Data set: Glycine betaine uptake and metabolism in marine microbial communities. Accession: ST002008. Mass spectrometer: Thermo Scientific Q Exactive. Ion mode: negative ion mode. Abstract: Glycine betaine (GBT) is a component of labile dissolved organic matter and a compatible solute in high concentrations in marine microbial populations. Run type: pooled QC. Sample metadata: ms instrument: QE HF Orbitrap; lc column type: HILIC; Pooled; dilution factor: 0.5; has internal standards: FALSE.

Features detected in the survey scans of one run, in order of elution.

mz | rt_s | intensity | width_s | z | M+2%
147.0668 | 122 | 2.5e5 | 4 | - | -
99.0189 | 122 | 2.2e5 | 10 | - | -
110.0349 | 122 | 2.1e5 | 7 | - | -
159.0668 | 122 | 1.9e5 | 7 | - | -
95.0240 | 122 | 1.7e5 | 9 | - | -
175.0620 | 122 | 1.7e5 | 5 | - | -
97.0395 | 122 | 1.4e5 | 10 | - | -
185.1542 | 123 | 2.2e5 | 9 | - | -
60.9785 | 125 | 2.5e5 | 32 | - | -
228.0632 | 125 | 2.4e5 | 13 | - | -
72.0079 | 125 | 1.7e5 | 25 | - | -
129.0911 | 126 | 1.5e5 | 28 | - | -
165.0401 | 127 | 4.6e5 | 6 | - | -
231.9742 | 129 | 2.0e5 | 10 | - | -
239.1400 | 129 | 1.6e5 | 36 | - | -
294.9037 | 129 | 1.0e5 | 13 | - | -
131.0353 | 130 | 2.1e5 | 8 | - | -
166.9567 | 130 | 1.4e5 | 17 | - | -
87.0077 | 131 | 1.2e5 | 16 | - | -
138.0188 | 131 | 1.1e5 | 13 | - | -
61.0270 | 132 | 3.5e5 | 50 | - | -
284.2680 | 132 | 3.1e5 | 157 | - | -
159.1019 | 132 | 3.0e5 | 8 | - | -
228.0603 | 132 | 2.1e5 | 22 | - | -
89.0417 | 132 | 1.5e5 | 7 | - | -
213.9635 | 134 | 4.7e5 | 8 | - | -
60.9669 | 134 | 2.3e5 | 12 | - | -
112.9845 | 134 | 2.3e5 | 8 | - | -
281.2487 | 134 | 8.8e4 | 13 | - | -
61.0170 | 135 | 2.8e5 | 14 | - | -
170.0275 | 137 | 4.6e5 | 10 | - | -
141.0005 | 137 | 1.2e5 | 10 | - | -
146.0238 | 138 | 1.1e5 | 17 | - | -
92.0242 | 138 | 4.1e5 | 6 | - | -
68.0130 | 138 | 2.4e5 | 17 | - | -
311.1691 | 138 | 2.1e5 | 32 | - | -
95.0240 | 138 | 1.7e5 | 5 | - | -
155.0707 | 138 | 1.0e5 | 4 | - | -
117.0182 | 140 | 1.2e5 | 11 | - | -
121.0508 | 141 | 5.3e5 | 6 | - | -
105.0447 | 141 | 5.3e5 | 7 | - | -
171.0669 | 141 | 4.9e5 | 7 | - | -
157.0511 | 141 | 4.3e5 | 9 | - | -
133.0510 | 141 | 4.0e5 | 6 | - | -
148.0508 | 141 | 3.8e5 | 8 | - | -
134.0351 | 141 | 3.6e5 | 9 | - | -
165.9630 | 141 | 3.6e5 | 12 | - | -
159.0669 | 141 | 3.5e5 | 7 | - | -
186.0780 | 141 | 3.4e5 | 7 | - | -
150.0664 | 141 | 3.3e5 | 9 | - | -
147.0667 | 141 | 3.3e5 | 5 | - | -
61.0273 | 141 | 3.2e5 | 9 | - | -
163.0617 | 141 | 3.0e5 | 10 | - | -
136.0506 | 141 | 2.9e5 | 16 | - | -
144.0558 | 141 | 2.5e5 | 9 | - | -
114.0185 | 141 | 1.5e5 | 16 | - | -
145.0861 | 143 | 5.5e5 | 6 | - | -
200.0019 | 143 | 1.5e5 | 6 | - | -
76.9688 | 143 | 1.4e5 | 26 | - | -
92.0494 | 144 | 1.8e5 | 19 | - | -
137.0234 | 144 | 1.2e5 | 5 | - | -
228.0550 | 145 | 2.1e5 | 26 | - | -
165.9783 | 147 | 2.1e5 | 6 | - | -
122.9665 | 148 | 2.1e5 | 15 | - | -
138.0187 | 148 | 1.6e5 | 28 | - | -
336.3277 | 148 | 1.4e5 | 6 | - | -
63.9995 | 149 | 1.7e5 | 11 | - | -
173.1177 | 149 | 1.1e5 | 6 | - | -
281.2486 | 149 | 1.1e5 | 8 | - | -
214.0768 | 149 | 1.0e5 | 6 | - | -
246.9302 | 149 | 1.0e5 | 11 | - | -
193.0501 | 150 | 2.5e5 | 16 | - | -
129.0547 | 150 | 1.2e5 | 9 | - | -
139.0062 | 152 | 1.6e5 | 4 | - | -
150.0010 | 152 | 3.7e5 | 10 | - | -
242.1762 | 152 | 2.3e5 | 6 | - | -
132.0557 | 153 | 5.1e5 | 4 | - | -
171.1020 | 153 | 3.9e5 | 18 | - | -
68.0130 | 153 | 2.6e5 | 6 | - | -
136.0506 | 153 | 2.4e5 | 7 | - | -
154.0866 | 153 | 1.9e5 | 11 | - | -
95.0239 | 153 | 1.8e5 | 7 | - | -
100.0393 | 153 | 1.6e5 | 47 | - | -
145.0510 | 154 | 4.5e5 | 6 | - | -
121.0509 | 154 | 2.5e5 | 10 | - | -
149.0598 | 154 | 1.7e5 | 5 | - | -
163.0617 | 154 | 1.5e5 | 6 | - | -
60.9740 | 154 | 1.3e5 | 7 | - | -
325.1851 | 156 | 1.6e5 | 19 | - | -
199.0971 | 157 | 2.1e5 | 4 | - | -
61.0170 | 158 | 2.9e5 | 18 | - | -
169.0080 | 158 | 2.0e5 | 4 | - | -
239.1401 | 158 | 1.8e5 | 16 | - | -
60.9667 | 159 | 4.5e5 | 7 | - | -
170.0815 | 159 | 2.6e5 | 7 | - | -
187.1335 | 159 | 2.3e5 | 5 | - | -
183.1022 | 159 | 1.7e5 | 5 | - | -
227.2014 | 160 | 9.6e4 | 6 | - | -
92.0205 | 161 | 4.2e5 | 6 | - | -
569.2650 | 161 | 3.5e5 | 5 | - | -
93.0002 | 161 | 3.1e5 | 6 | - | -
570.2686 | 161 | 2.4e5 | 4 | - | -
135.0442 | 161 | 2.2e5 | 5 | - | -
61.0167 | 162 | 4.2e5 | 10 | - | -
157.0862 | 162 | 4.1e5 | 5 | - | -
159.1019 | 162 | 2.6e5 | 5 | - | -
143.0705 | 162 | 2.2e5 | 5 | - | -
173.0818 | 162 | 1.6e5 | 7 | - | -
92.0494 | 162 | 1.4e5 | 26 | - | -
249.9703 | 163 | 2.6e5 | 182 | - | -
149.0001 | 163 | 2.2e5 | 9 | - | -
261.1376 | 163 | 1.2e5 | 5 | - | -
357.0621 | 164 | 4.9e5 | 4 | - | -
214.0796 | 164 | 2.3e5 | 21 | - | -
228.0509 | 164 | 2.1e5 | 16 | - | -
148.0507 | 164 | 2.0e5 | 5 | - | -
187.0971 | 164 | 1.7e5 | 12 | - | -
134.8937 | 164 | 4.8e5 | 4 | - | -
82.0398 | 164 | 4.5e5 | 7 | - | -
145.0510 | 164 | 4.3e5 | 6 | - | -
90.9702 | 164 | 3.1e5 | 31 | - | -
61.0269 | 164 | 2.9e5 | 13 | - | -
157.0511 | 164 | 2.6e5 | 5 | - | -
81.0446 | 164 | 2.4e5 | 6 | - | -
99.9247 | 164 | 2.4e5 | 13 | - | -
124.0506 | 164 | 1.4e5 | 21 | - | -
74.9926 | 165 | 3.1e5 | 26 | - | -
163.0617 | 165 | 2.4e5 | 5 | - | -
194.9053 | 165 | 1.9e5 | 72 | - | -
99.0189 | 165 | 1.4e5 | 14 | - | -
96.0079 | 165 | 1.2e5 | 17 | - | -
95.0239 | 165 | 1.1e5 | 8 | - | -
156.9422 | 166 | 1.4e5 | 22 | - | -
140.9647 | 169 | 1.4e5 | 27 | - | -
80.9156 | 170 | 1.4e5 | 33 | - | -
102.0549 | 171 | 1.5e5 | 20 | - | -
128.0342 | 171 | 8.5e4 | 10 | - | -
60.9669 | 172 | 2.9e5 | 14 | - | -
107.0240 | 172 | 1.3e5 | 21 | - | -
61.0269 | 173 | 3.1e5 | 17 | - | -
88.0028 | 173 | 1.0e5 | 7 | - | -
339.9044 | 174 | 4.8e5 | 58 | - | -
124.9904 | 174 | 4.5e5 | 21 | - | -
311.1690 | 174 | 1.3e5 | 9 | - | -
246.9300 | 175 | 2.2e5 | 33 | - | -
96.9589 | 176 | 2.7e5 | 22 | - | -
61.9980 | 176 | 2.1e5 | 12 | - | -
228.0463 | 176 | 2.0e5 | 32 | - | -
283.6372 | 176 | 8.7e4 | 15 | - | -
65.0133 | 176 | 3.3e5 | 9 | - | -
68.0130 | 176 | 2.5e5 | 9 | - | -
141.0004 | 176 | 1.2e5 | 59 | - | -
177.0774 | 176 | 1.1e5 | 6 | - | -
560.8764 | 177 | 1.5e5 | 9 | - | -
105.9348 | 178 | 1.8e5 | 31 | - | -
80.0105 | 178 | 1.7e5 | 38 | - | -
115.0389 | 179 | 7.1e4 | 7 | - | -
60.9565 | 180 | 3.5e5 | 17 | - | -
311.1690 | 180 | 1.2e5 | 4 | - | -
97.0396 | 180 | 8.8e4 | 10 | - | -
121.0509 | 181 | 5.1e5 | 4 | - | -
120.0556 | 181 | 4.7e5 | 4 | - | -
105.0447 | 181 | 4.6e5 | 4 | - | -
171.0669 | 181 | 4.2e5 | 5 | - | -
118.0400 | 181 | 4.0e5 | 4 | - | -
157.0511 | 181 | 3.5e5 | 5 | - | -
131.0353 | 181 | 3.3e5 | 8 | - | -
130.0401 | 181 | 3.3e5 | 9 | - | -
134.0350 | 181 | 3.1e5 | 20 | - | -
133.0510 | 181 | 2.8e5 | 14 | - | -
163.0617 | 181 | 2.6e5 | 14 | - | -
136.0506 | 181 | 2.5e5 | 7 | - | -
214.0810 | 181 | 2.2e5 | 21 | - | -
175.0618 | 181 | 1.9e5 | 8 | - | -
150.0664 | 182 | 2.2e5 | 43 | - | -
117.0182 | 183 | 1.4e5 | 24 | - | -
61.0358 | 184 | 2.8e5 | 14 | - | -
61.0167 | 184 | 2.5e5 | 8 | - | -
146.0238 | 184 | 1.2e5 | 20 | - | -
157.0116 | 184 | 9.6e4 | 12 | - | -
61.0271 | 186 | 2.8e5 | 20 | - | -
60.9784 | 186 | 2.1e5 | 27 | - | -
61.0168 | 189 | 2.3e5 | 16 | - | -
146.9650 | 189 | 1.3e5 | 30 | - | -
239.1400 | 189 | 1.0e5 | 8 | - | -
311.1691 | 190 | 1.8e5 | 49 | - | -
63.9994 | 190 | 1.4e5 | 15 | - | -
145.0511 | 191 | 4.0e5 | 5 | - | -
105.0447 | 191 | 3.0e5 | 4 | - | -
163.0616 | 191 | 2.5e5 | 8 | - | -
138.0662 | 191 | 1.3e5 | 6 | - | -
125.0346 | 191 | 1.2e5 | 5 | - | -
99.0188 | 191 | 1.2e5 | 13 | - | -
122.0348 | 191 | 1.1e5 | 9 | - | -
111.0553 | 192 | 1.6e5 | 20 | - | -
112.9845 | 192 | 1.2e5 | 11 | - | -
117.0183 | 193 | 1.2e5 | 29 | - | -
88.0028 | 193 | 9.4e4 | 6 | - | -
61.0359 | 194 | 3.2e5 | 22 | - | -
61.9912 | 194 | 1.4e5 | 16 | - | -
133.9907 | 194 | 1.4e5 | 20 | - | -
140.9648 | 195 | 9.5e4 | 7 | - | -
60.9474 | 197 | 4.1e5 | 191 | - | -
99.9246 | 197 | 1.2e5 | 14 | - | -
60.9792 | 198 | 3.5e5 | 9 | - | -
102.0549 | 201 | 1.4e5 | 18 | - | -
92.0494 | 201 | 1.4e5 | 27 | - | -
166.9567 | 203 | 1.5e5 | 12 | - | -
129.0911 | 203 | 1.2e5 | 30 | - | -
61.0047 | 205 | 3.1e5 | 6 | - | -
121.0509 | 205 | 2.4e5 | 4 | - | -
130.0631 | 205 | 1.3e5 | 11 | - | -
239.1397 | 205 | 1.1e5 | 9 | - | -
135.9442 | 206 | 4.0e5 | 179 | - | -
228.0418 | 206 | 2.1e5 | 25 | - | -
125.0345 | 206 | 1.2e5 | 8 | - | -
76.9688 | 208 | 1.7e5 | 41 | - | -
80.9156 | 209 | 1.0e5 | 5 | - | -
112.9845 | 209 | 1.0e5 | 9 | - | -
61.0270 | 210 | 3.2e5 | 25 | - | -
146.9650 | 211 | 1.3e5 | 17 | - | -
61.9983 | 212 | 2.1e5 | 18 | - | -
180.9574 | 212 | 2.1e5 | 98 | - | -
154.0865 | 212 | 1.1e5 | 9 | - | -
171.1020 | 213 | 1.4e5 | 36 | - | -
325.1847 | 213 | 1.2e5 | 10 | - | -
114.0185 | 214 | 1.9e5 | 36 | - | -
148.0507 | 215 | 5.5e5 | 8 | - | -
186.0779 | 215 | 5.4e5 | 5 | - | -
157.0512 | 215 | 5.3e5 | 9 | - | -
124.0506 | 215 | 5.1e5 | 7 | - | -
147.0668 | 215 | 4.9e5 | 6 | - | -
150.0664 | 215 | 4.9e5 | 8 | - | -
99.0189 | 215 | 4.5e5 | 4 | - | -
118.0400 | 215 | 4.4e5 | 12 | - | -
95.0240 | 215 | 3.8e5 | 8 | - | -
65.9973 | 215 | 3.5e5 | 8 | - | -
111.0189 | 215 | 1.4e5 | 5 | - | -
141.0004 | 216 | 1.0e5 | 9 | - | -
140.9646 | 217 | 1.1e5 | 12 | - | -
61.0166 | 218 | 3.1e5 | 7 | - | -
239.1400 | 218 | 1.8e5 | 42 | - | -
60.9664 | 218 | 1.3e5 | 7 | - | -
146.0238 | 219 | 7.6e4 | 9 | - | -
154.0866 | 220 | 1.4e5 | 33 | - | -
171.0670 | 222 | 5.1e5 | 5 | - | -
130.0400 | 222 | 5.0e5 | 5 | - | -
105.0447 | 222 | 4.3e5 | 6 | - | -
145.0510 | 223 | 5.5e5 | 11 | - | -
246.9299 | 224 | 1.4e5 | 15 | - | -
129.0911 | 224 | 1.2e5 | 32 | - | -
228.0375 | 225 | 2.1e5 | 31 | - | -
110.9746 | 225 | 3.0e5 | 16 | - | -
138.0187 | 225 | 1.5e5 | 40 | - | -
325.1843 | 225 | 1.3e5 | 6 | - | -
96.0079 | 225 | 1.1e5 | 11 | - | -
82.9529 | 227 | 2.0e5 | 21 | - | -
61.0169 | 228 | 2.4e5 | 41 | - | -
82.0286 | 229 | 4.6e5 | 7 | - | -
136.0506 | 229 | 4.4e5 | 6 | - | -
148.0507 | 229 | 2.9e5 | 13 | - | -
124.0506 | 229 | 2.2e5 | 13 | - | -
141.0004 | 231 | 1.5e5 | 17 | - | -
99.9246 | 231 | 1.3e5 | 19 | - | -
87.0439 | 232 | 2.9e5 | 76 | - | -
60.9668 | 234 | 3.5e5 | 39 | - | -
146.9651 | 234 | 1.1e5 | 11 | - | -
61.9983 | 235 | 2.0e5 | 18 | - | -
560.8761 | 235 | 1.4e5 | 11 | - | -
61.0368 | 236 | 1.6e5 | 8 | - | -
325.1847 | 237 | 1.3e5 | 18 | - | -
186.0064 | 238 | 2.2e5 | 18 | - | -
138.0187 | 240 | 1.2e5 | 16 | - | -
102.0549 | 241 | 1.3e5 | 18 | - | -
171.1019 | 241 | 9.0e4 | 7 | - | -
246.9298 | 241 | 1.9e5 | 28 | - | -
137.0347 | 241 | 1.9e5 | 28 | - | -
88.0028 | 241 | 1.1e5 | 10 | - | -
112.9981 | 242 | 1.5e5 | 29 | - | -
132.0557 | 243 | 5.4e5 | 8 | - | -
61.0039 | 244 | 3.1e5 | 4 | - | -
61.0045 | 245 | 2.5e5 | 6 | - | -
120.0556 | 246 | 3.7e5 | 8 | - | -
166.9567 | 247 | 1.1e5 | 16 | - | -
157.0115 | 247 | 8.2e4 | 7 | - | -
294.9038 | 248 | 1.9e5 | 69 | - | -
99.9246 | 248 | 1.1e5 | 9 | - | -
82.0286 | 253 | 3.3e5 | 7 | - | -
63.9995 | 253 | 1.7e5 | 42 | - | -
99.0188 | 253 | 1.4e5 | 13 | - | -
96.0079 | 253 | 1.2e5 | 8 | - | -
163.0616 | 255 | 4.0e5 | 5 | - | -
148.0507 | 255 | 3.2e5 | 16 | - | -
121.0509 | 256 | 3.1e5 | 14 | - | -
92.0494 | 256 | 1.4e5 | 67 | - | -
281.2488 | 257 | 1.3e5 | 24 | - | -
80.9156 | 257 | 9.9e4 | 13 | - | -
129.0912 | 257 | 9.2e4 | 6 | - | -
61.0269 | 257 | 3.1e5 | 11 | - | -
141.0005 | 257 | 1.1e5 | 6 | - | -
105.9347 | 257 | 9.9e4 | 11 | - | -
336.3273 | 258 | 1.3e5 | 16 | - | -
325.1847 | 258 | 1.1e5 | 8 | - | -
117.0182 | 258 | 1.0e5 | 8 | - | -
228.0347 | 259 | 1.9e5 | 25 | - | -
140.9646 | 259 | 1.1e5 | 8 | - | -
311.1691 | 260 | 1.5e5 | 73 | - | -
145.0510 | 262 | 5.3e5 | 3 | - | -
120.0556 | 262 | 4.8e5 | 8 | - | -
171.0669 | 262 | 4.7e5 | 3 | - | -
121.0509 | 262 | 4.5e5 | 6 | - | -
131.0354 | 262 | 4.3e5 | 5 | - | -
133.0510 | 262 | 4.0e5 | 7 | - | -
157.0512 | 262 | 4.0e5 | 4 | - | -
130.0400 | 262 | 3.8e5 | 7 | - | -
118.0399 | 262 | 3.1e5 | 8 | - | -
159.0667 | 262 | 2.6e5 | 7 | - | -
61.9982 | 262 | 2.5e5 | 10 | - | -
61.0365 | 265 | 2.6e5 | 16 | - | -
239.1399 | 265 | 1.1e5 | 12 | - | -
61.0269 | 267 | 2.7e5 | 9 | - | -
115.0390 | 267 | 2.1e5 | 34 | - | -
61.0102 | 268 | 1.4e5 | 8 | - | -
117.0183 | 268 | 1.0e5 | 11 | - | -
227.2015 | 270 | 1.5e5 | 100 | - | -
60.9668 | 271 | 3.4e5 | 43 | - | -
111.0552 | 272 | 2.9e5 | 9 | - | -
63.9912 | 272 | 2.3e5 | 14 | - | -
157.0511 | 272 | 2.0e5 | 19 | - | -
138.0186 | 272 | 1.2e5 | 8 | - | -
145.0511 | 273 | 5.4e5 | 6 | - | -
107.0433 | 273 | 4.2e5 | 7 | - | -
136.0506 | 273 | 3.1e5 | 7 | - | -
118.0399 | 273 | 3.0e5 | 9 | - | -
60.9576 | 273 | 2.2e5 | 8 | - | -
61.0270 | 274 | 3.3e5 | 21 | - | -
112.9981 | 274 | 1.4e5 | 24 | - | -
61.9831 | 276 | 2.6e5 | 17 | - | -
325.1844 | 276 | 1.4e5 | 8 | - | -
228.0309 | 279 | 2.3e5 | 55 | - | -
560.8760 | 279 | 1.3e5 | 8 | - | -
163.0618 | 281 | 5.4e5 | 6 | - | -
136.0506 | 281 | 4.5e5 | 8 | - | -
150.0665 | 281 | 4.1e5 | 9 | - | -
68.0130 | 281 | 3.8e5 | 4 | - | -
186.0780 | 281 | 2.8e5 | 10 | - | -
198.0781 | 281 | 1.4e5 | 15 | - | -
131.0353 | 283 | 2.6e5 | 8 | - | -
129.0911 | 283 | 1.3e5 | 12 | - | -
118.0400 | 284 | 3.0e5 | 6 | - | -
130.0401 | 284 | 2.9e5 | 21 | - | -
124.0506 | 284 | 2.5e5 | 12 | - | -
159.0668 | 284 | 2.5e5 | 13 | - | -
81.0446 | 286 | 3.4e5 | 18 | - | -
141.0004 | 286 | 1.2e5 | 6 | - | -
177.0775 | 286 | 1.2e5 | 9 | - | -
146.0238 | 289 | 9.3e4 | 12 | - | -
145.0510 | 290 | 4.9e5 | 3 | - | -
120.0557 | 290 | 4.5e5 | 3 | - | -
134.0350 | 290 | 4.2e5 | 4 | - | -
105.0447 | 290 | 3.7e5 | 6 | - | -
171.0668 | 290 | 3.0e5 | 16 | - | -
228.0311 | 290 | 1.8e5 | 6 | - | -
87.0076 | 290 | 8.8e4 | 8 | - | -
61.0055 | 292 | 2.0e5 | 18 | - | -
105.9348 | 292 | 1.2e5 | 13 | - | -
228.0268 | 294 | 2.0e5 | 4 | - | -
60.9570 | 297 | 2.6e5 | 23 | - | -
294.9039 | 297 | 1.0e5 | 7 | - | -
228.0289 | 298 | 1.9e5 | 14 | - | -
122.9665 | 299 | 2.0e5 | 45 | - | -
154.0865 | 299 | 1.1e5 | 21 | - | -
63.9995 | 300 | 1.8e5 | 11 | - | -
166.9567 | 300 | 1.3e5 | 10 | - | -
74.9895 | 300 | 1.3e5 | 8 | - | -
103.9979 | 300 | 1.1e5 | 9 | - | -
112.9846 | 301 | 1.2e5 | 9 | - | -
100.0393 | 302 | 1.1e5 | 9 | - | -
102.0549 | 303 | 1.4e5 | 8 | - | -
140.9646 | 303 | 1.2e5 | 36 | - | -
325.1847 | 303 | 8.2e4 | 7 | - | -
145.0510 | 305 | 4.7e5 | 7 | - | -
68.0130 | 305 | 4.1e5 | 6 | - | -
92.0242 | 305 | 4.1e5 | 7 | - | -
120.0557 | 305 | 3.5e5 | 5 | - | -
163.0618 | 305 | 3.0e5 | 8 | - | -
138.0663 | 305 | 2.7e5 | 6 | - | -
114.0186 | 305 | 2.1e5 | 6 | - | -
118.0400 | 305 | 2.0e5 | 10 | - | -
129.0911 | 305 | 1.2e5 | 47 | - | -
61.0046 | 306 | 2.8e5 | 48 | - | -
138.0188 | 307 | 1.3e5 | 7 | - | -
65.0134 | 307 | 3.0e5 | 7 | - | -
148.0508 | 307 | 2.7e5 | 9 | - | -
130.0401 | 307 | 2.6e5 | 16 | - | -
134.0350 | 307 | 2.2e5 | 11 | - | -
171.0668 | 307 | 1.7e5 | 11 | - | -
112.9982 | 307 | 1.2e5 | 22 | - | -
162.9593 | 309 | 2.5e5 | 47 | - | -
239.1400 | 309 | 1.2e5 | 32 | - | -
